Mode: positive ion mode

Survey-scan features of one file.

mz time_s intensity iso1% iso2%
128.957 10 2.1e1 - -
125.972 13 2.2e1 - -
114.967 15 3.0e1 - -
182.970 15 2.3e1 - -
281.065 22 2.1e1 - -
140.960 28 2.5e1 - -
139.996 32 4.6e1 - -
297.096 33 3.6e1 - -
143.000 35 3.7e1 - -
117.967 38 2.1e1 - -
154.975 40 3.3e1 - -
114.995 44 5.5e1 - -
214.926 45 7.3e2 - -
198.947 45 6.5e2 22 -
110.011 45 5.8e2 - -
458.876 45 4.8e2 27 30
125.992 45 3.4e2 - -
442.899 45 3.3e2 36 -
344.891 45 2.9e2 - -
474.856 45 2.8e2 - -
328.913 45 2.7e2 21 -
572.860 45 2.4e2 - -
588.838 45 2.4e2 31 -
182.971 45 2.0e2 - -
111.017 45 1.7e2 - -
112.013 45 1.7e2 - -
224.000 45 1.5e2 - -
398.921 45 9.6e1 - -
312.936 45 9.6e1 - -
128.027 45 7.0e1 - -
576.853 45 3.9e1 - -
130.974 45 3.8e1 - -
478.848 45 3.4e1 - -
702.821 46 7.8e1 61 -
105.118 53 5.1e1 - -
102.061 54 5.2e1 - -
116.076 58 1.6e2 - -
265.030 58 6.4e1 - -
189.048 58 2.5e1 - -
115.047 58 2.5e1 - -
